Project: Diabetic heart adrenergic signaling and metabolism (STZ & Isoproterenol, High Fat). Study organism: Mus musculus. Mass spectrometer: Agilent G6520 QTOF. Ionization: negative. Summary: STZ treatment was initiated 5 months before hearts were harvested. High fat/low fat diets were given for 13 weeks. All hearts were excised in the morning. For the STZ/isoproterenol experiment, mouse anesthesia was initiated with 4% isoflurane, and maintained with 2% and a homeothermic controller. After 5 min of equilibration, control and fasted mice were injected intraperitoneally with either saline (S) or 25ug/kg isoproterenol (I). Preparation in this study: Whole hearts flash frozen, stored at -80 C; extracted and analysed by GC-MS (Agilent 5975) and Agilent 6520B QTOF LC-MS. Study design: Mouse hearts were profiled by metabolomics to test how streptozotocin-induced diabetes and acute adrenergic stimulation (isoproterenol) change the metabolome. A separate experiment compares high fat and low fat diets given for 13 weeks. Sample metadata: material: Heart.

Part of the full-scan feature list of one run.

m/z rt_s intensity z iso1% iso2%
171.140 324 2.7e3 1 16 -
325.032 324 2.0e3 - - -
157.124 352 1.2e4 1 10 -
289.061 353 2.4e3 - - -
233.001 357 1.9e3 - - -
116.963 370 1.7e3 - - -
143.109 388 6.5e3 1 10 -
194.908 395 5.8e3 - - -
709.944 395 2.5e3 - - -
289.064 402 2.0e3 - - -
249.040 404 1.7e3 - - -
272.884 411 1.9e3 - - -
289.063 412 2.1e3 - - -
270.207 424 2.0e3 - - -
129.093 425 2.2e3 - - -
289.064 427 2.3e3 - - -
270.210 427 1.8e3 - - -
289.060 428 2.1e3 - - -
233.001 428 1.8e3 - - -
175.044 430 2.3e4 - - -
325.031 433 2.3e3 - - -
285.101 445 2.6e3 - - -
289.062 448 2.1e3 - - -
272.885 454 1.6e3 - - -
289.060 457 2.0e3 - - -
115.078 459 4.3e3 1 11 -
289.060 470 1.7e3 - - -
406.160 471 1.6e3 - - -
278.153 473 2.2e3 - - -
242.178 474 4.9e4 1 16 2
278.156 475 2.0e3 1 27 43
275.108 475 1.6e3 - - -
289.063 476 2.3e3 - - -
208.073 494 2.0e3 - - -
233.046 498 1.9e3 - - -
228.162 501 6.0e3 - - -
233.043 505 1.8e3 - - -
274.054 510 1.7e3 - - -
121.031 515 3.2e3 1 10 -
289.062 516 1.9e3 - - -
255.234 527 2.8e3 - - -
233.044 532 2.2e3 - - -
214.146 536 2.8e3 1 14 -
233.002 549 2.1e3 - - -
325.031 560 3.0e3 - - -
271.101 560 1.9e3 - - -
116.965 561 3.0e3 - - -
188.940 565 2.5e3 - - -
246.899 574 1.7e3 - - -
122.969 577 5.1e3 - - -
345.091 577 2.1e3 - - -
176.984 586 1.6e3 - - -
327.030 589 1.7e3 - - -
271.103 589 1.6e3 - - -
92.929 593 2.0e3 - - -
160.843 593 1.6e3 - - -
197.809 594 2.4e3 - - -
258.921 594 1.7e3 - - -
442.137 595 2.5e3 - - -
249.039 595 2.5e3 - - -
274.054 600 2.8e3 - - -
327.028 600 1.6e3 - - -
188.940 616 2.4e3 - - -
391.287 616 1.9e3 1 36 -
122.969 618 4.1e3 - - -
255.234 622 1.9e3 - - -
176.046 623 2.0e3 - - -
327.027 636 1.8e3 - - -
391.290 637 1.7e3 - - -
285.101 637 1.6e3 - - -
327.031 640 1.7e3 - - -
437.089 640 1.6e3 - - -
249.039 643 2.8e3 - - -
249.037 647 2.6e3 - - -
487.281 650 1.6e3 - - -
141.018 652 4.5e3 - - -
276.051 652 1.6e3 - - -
232.999 658 1.7e3 - - -
391.287 665 1.6e3 - - -
519.112 674 1.6e3 - - -
327.027 681 2.1e3 - - -
325.027 682 4.8e3 - - -
249.039 684 2.9e3 - - -
274.054 688 3.8e3 - - -
276.051 688 1.7e3 - - -
433.296 689 1.9e3 - - -
162.840 689 1.6e3 - - -
489.278 693 1.6e3 - - -
195.812 695 2.1e3 - - -
347.092 701 1.9e3 - - -
327.026 722 2.3e3 - - -
271.102 729 1.6e3 - - -
345.091 730 4.0e3 - - -
443.134 732 2.0e3 - - -
136.892 743 1.9e3 - - -
388.135 747 1.8e3 - - -
170.834 751 1.6e3 - - -
470.257 769 1.6e3 - - -
347.090 788 1.7e3 - - -
635.358 796 1.6e3 - - -
258.925 797 2.0e3 - - -
258.922 801 2.4e3 - - -
347.093 803 1.8e3 - - -
501.267 804 1.6e3 - - -
327.027 809 1.8e3 - - -
287.913 822 1.6e3 - - -
327.024 831 1.9e3 - - -
339.036 831 1.9e3 - - -
159.846 839 1.6e3 - - -
720.062 852 4.7e3 1 24 -
540.056 853 8.4e4 1 19 5
562.038 853 8.2e3 1 19 5
662.103 854 8.6e3 1 28 8
722.058 855 1.8e3 1 34 -
503.276 856 2.0e3 - - -
174.957 864 2.5e3 - - -
434.299 864 2.2e3 - - -
463.280 865 1.7e3 - - -
327.026 872 1.8e3 - - -
196.905 879 2.3e3 - - -
287.914 883 2.0e3 - - -
473.282 889 1.7e3 - - -
503.278 899 2.3e3 - - -
272.886 903 1.7e3 - - -
488.284 906 1.9e3 - - -
449.292 919 3.1e3 - - -
176.047 919 1.6e3 - - -
441.134 923 1.9e3 - - -
327.023 928 2.0e3 - - -
250.983 931 1.6e3 - - -
292.895 935 3.3e3 1 28 -
198.956 940 1.7e3 - - -
435.284 943 1.9e3 - - -
807.992 946 1.7e3 - - -
174.958 947 1.6e3 - - -
581.369 953 2.1e3 1 42 -
501.273 953 1.6e3 - - -
501.268 955 1.7e3 - - -
434.299 961 3.0e3 - - -
447.276 964 2.8e3 1 36 -
268.905 964 1.8e3 - - -
196.904 965 2.1e3 - - -
435.285 967 2.1e3 - - -
198.956 978 1.8e3 - - -
488.285 986 2.1e3 - - -
515.288 989 1.6e3 - - -
156.947 989 1.6e3 - - -
390.256 996 2.2e3 - - -
339.036 999 1.7e3 - - -
487.285 1000 6.0e3 - - -
249.038 1014 1.7e3 - - -
174.958 1022 1.8e3 - - -
268.903 1024 2.0e3 - - -
390.259 1026 1.7e3 - - -
489.281 1027 3.6e3 - - -
198.956 1028 2.0e3 - - -
174.959 1028 1.8e3 - - -
476.335 1034 1.6e3 - - -
116.958 1035 1.6e3 - - -
473.278 1039 1.8e3 - - -
408.284 1041 2.7e3 1 34 -
433.298 1049 8.6e3 - - -
450.315 1050 1.6e3 - - -
488.286 1055 2.5e3 - - -
462.275 1057 1.9e3 - - -
268.903 1060 2.4e3 - - -
174.958 1067 2.1e3 - - -
210.933 1073 5.5e3 - - -
275.222 1073 3.1e3 - - -
407.282 1074 8.7e3 - - -
501.267 1076 1.6e3 - - -
462.270 1081 1.7e3 - - -
488.285 1083 2.2e3 - - -
461.273 1088 5.7e3 - - -
196.905 1088 2.7e3 - - -
194.910 1089 3.4e3 - - -
209.936 1089 1.6e3 - - -
450.318 1090 1.6e3 - - -
233.926 1093 6.5e3 - - -
174.959 1093 2.1e3 - - -
288.911 1094 8.3e3 - - -
310.904 1094 3.7e3 1 27 -
154.949 1095 1.1e4 - - -
462.275 1095 2.0e3 - - -
327.024 1096 1.6e3 - - -
287.913 1097 3.1e3 - - -
447.276 1098 2.3e3 - - -
292.893 1100 5.9e3 - - -
463.274 1100 2.9e3 - - -
208.936 1104 1.2e4 - - -
205.072 1104 1.9e3 - - -
268.903 1105 2.0e3 - - -
286.914 1106 1.7e4 - - -
258.923 1106 4.5e3 - - -
136.938 1109 4.2e3 - - -
364.891 1111 4.0e3 - - -
336.901 1112 3.0e3 - - -
473.282 1112 1.6e3 - - -
234.924 1114 6.3e3 - - -
173.959 1114 2.4e3 - - -
172.959 1115 1.7e4 - - -
232.926 1117 3.9e4 - - -
366.889 1117 2.0e3 1 21 -
312.908 1117 1.9e3 - - -
408.294 1123 2.2e3 - - -
174.973 1123 1.7e3 - - -
275.235 1124 2.9e3 - - -
198.969 1124 2.4e3 - - -
462.286 1124 1.7e3 - - -
115.017 1125 2.0e4 - - -
314.980 1125 4.4e3 1 21 11
241.016 1125 4.2e3 1 13 -
463.285 1125 2.1e3 1 24 -
134.909 1125 1.6e3 - - -
133.028 1126 6.4e4 1 5 2
137.041 1126 3.8e4 - - -
119.036 1126 1.4e4 - - -
407.294 1126 7.4e3 - - -
237.003 1126 6.2e3 1 14 12
71.026 1126 4.9e3 - - -
258.936 1126 4.8e3 - - -
712.144 1126 2.6e3 1 37 -
74.037 1126 2.5e3 - - -
318.994 1126 2.5e3 - - -
434.310 1126 2.1e3 - - -
236.006 1126 1.9e3 - - -
136.950 1128 3.3e3 - - -
489.291 1128 2.4e3 - - -
581.368 1132 1.7e3 1 29 -
407.282 1134 7.4e3 1 31 11
233.928 1134 6.2e3 - - -
463.276 1134 2.4e3 1 29 -
325.028 1134 2.2e3 - - -
345.094 1134 1.6e3 - - -
487.285 1135 4.4e3 - - -
434.299 1135 2.4e3 - - -
293.898 1135 1.7e3 - - -
288.912 1136 7.6e3 - - -
336.900 1138 2.7e3 1 34 22
433.297 1139 6.7e3 - - -
229.013 1140 1.4e4 1 7 -
366.890 1141 1.8e3 - - -
171.007 1142 2.4e4 1 4 -
194.911 1142 4.0e3 - - -
138.978 1142 3.4e3 - - -
247.045 1142 2.2e3 - - -
263.007 1142 1.7e3 - - -
326.963 1143 2.5e3 - - -
96.971 1144 4.2e3 - - -
287.914 1144 2.5e3 - - -
259.024 1145 2.3e4 1 10 -
265.044 1145 1.2e4 - - -
784.150 1146 4.9e4 1 33 9
806.121 1146 9.4e3 1 27 8
391.574 1146 2.8e3 - - -
289.035 1147 2.2e4 1 9 3
435.285 1148 1.7e3 1 23 -
325.024 1149 2.7e3 - - -
664.119 1153 4.4e3 1 26 9
194.911 1154 4.6e3 - - -
118.943 1155 4.0e3 - - -
275.222 1155 2.5e3 - - -
447.276 1160 2.1e3 - - -
366.919 1162 3.7e3 - - -
288.938 1163 1.1e4 - - -
198.956 1163 4.1e3 1 18 -
348.915 1163 1.6e3 - - -
247.044 1165 2.0e3 - - -
503.278 1167 1.7e3 - - -
156.947 1167 1.6e3 - - -
209.936 1167 1.6e3 - - -
293.893 1168 1.8e3 - - -
488.286 1172 1.9e3 - - -
346.058 1180 4.7e4 1 12 3
361.076 1180 2.4e4 - - -
360.075 1180 3.2e3 - - -
368.039 1180 2.5e3 1 16 -
404.016 1181 2.1e3 - - -
383.059 1181 1.7e3 - - -
489.281 1182 2.6e3 - - -
449.292 1185 2.3e3 - - -
503.279 1187 1.9e3 - - -
366.890 1191 2.4e3 - - -
268.903 1192 2.0e3 - - -
390.256 1192 1.7e3 - - -
121.031 1197 2.3e3 - - -
165.020 1197 2.0e3 - - -
447.274 1197 1.8e3 - - -
233.926 1198 7.5e3 - - -
214.916 1206 3.4e3 - - -
274.882 1206 1.8e3 - - -
208.936 1213 1.3e4 - - -
234.924 1213 6.9e3 - - -
247.044 1215 1.8e3 - - -
268.903 1217 1.9e3 1 24 -
210.933 1221 5.7e3 - - -
286.913 1224 1.9e4 - - -
232.926 1225 4.5e4 - - -
288.912 1226 9.0e3 - - -
214.915 1232 3.8e3 - - -
247.045 1232 1.7e3 - - -
362.053 1240 3.4e4 1 14 3
384.035 1240 3.9e3 1 20 -
370.871 1241 1.8e3 - - -
176.899 1244 2.7e3 - - -
274.883 1244 2.5e3 1 24 -
194.908 1245 1.3e4 - - -
116.962 1245 1.9e3 - - -
352.860 1245 1.6e3 - - -
272.885 1246 7.7e3 - - -
116.932 1246 2.6e3 - - -
196.905 1247 3.6e3 - - -
350.863 1247 1.9e3 - - -
134.896 1248 4.6e3 1 15 36
195.908 1248 2.9e3 - - -
273.885 1249 1.9e3 - - -
310.904 1251 4.7e3 - - -
292.893 1252 7.7e3 - - -
275.221 1259 2.1e3 - - -
247.045 1266 1.9e3 - - -
311.907 1266 1.6e3 - - -
293.892 1267 2.0e3 - - -
366.889 1269 2.5e3 - - -
294.891 1270 1.7e3 - - -
364.891 1278 5.0e3 - - -
116.956 1278 1.7e3 - - -
257.926 1279 2.0e3 - - -
489.280 1280 1.7e3 1 33 -
335.904 1288 1.7e3 - - -
275.019 1290 2.6e4 1 9 3
297.001 1291 4.3e3 - - -
463.271 1307 1.6e3 - - -
742.068 1311 2.7e4 1 27 8
620.021 1312 1.9e4 1 19 6
764.050 1312 6.9e3 1 27 9
765.050 1312 1.8e3 1 34 -
372.972 1313 2.7e4 1 19 11
371.976 1313 6.9e3 - - -
129.020 1313 2.6e3 - - -
134.039 1313 1.7e3 - - -
191.021 1314 8.1e4 1 7 2
294.995 1314 1.7e4 1 16 8
111.010 1314 1.7e4 1 5 -
378.992 1314 1.5e4 - - -
301.015 1314 9.4e3 - - -
116.027 1314 9.2e3 - - -
450.950 1314 4.7e3 1 29 16
293.999 1314 4.6e3 - - -
377.995 1314 4.6e3 - - -
411.079 1314 3.7e3 1 19 -
300.018 1314 2.6e3 - - -
456.969 1314 2.5e3 1 21 -
417.099 1314 1.9e3 - - -
380.988 1314 1.6e3 - - -
197.041 1315 4.6e4 - - -
379.991 1315 2.2e3 - - -
194.912 1328 3.9e3 - - -
337.900 1329 2.0e3 - - -
196.977 1330 1.9e3 - - -
366.890 1332 2.2e3 - - -
352.859 1338 1.7e3 - - -
294.891 1347 1.6e3 - - -
233.046 1348 1.6e3 - - -
116.962 1353 2.5e3 - - -
214.916 1356 3.4e3 - - -
194.918 1356 3.0e3 - - -
148.966 1360 2.1e3 - - -
166.976 1361 6.3e3 - - -
78.961 1361 4.6e3 - - -
168.983 1361 3.9e3 - - -
244.954 1361 2.6e3 - - -
322.932 1362 5.5e3 - - -
324.937 1362 3.2e3 1 16 -
174.957 1362 3.2e3 - - -
156.943 1362 3.1e3 - - -
400.908 1362 3.0e3 - - -
226.943 1362 1.8e3 - - -
402.913 1362 1.8e3 - - -
246.958 1362 1.6e3 - - -
338.898 1367 1.7e3 - - -
176.046 1368 1.8e3 - - -
194.922 1374 2.9e3 - - -
370.870 1380 1.8e3 - - -
259.923 1387 2.2e3 - - -
314.907 1399 1.8e3 - - -
330.922 1401 1.8e3 - - -
448.005 1404 3.8e3 - - -
426.023 1405 3.3e4 1 12 4
807.991 1410 1.8e3 - - -
257.926 1415 2.7e3 - - -
338.990 1416 9.5e3 1 8 -
345.010 1416 5.2e3 - - -
360.972 1417 2.2e3 - - -
311.909 1429 1.8e3 - - -
461.272 1429 1.6e3 - - -
194.920 1433 3.1e3 - - -
194.926 1434 2.7e3 - - -
330.920 1447 1.8e3 - - -
312.908 1455 3.8e3 - - -
194.925 1455 2.8e3 - - -
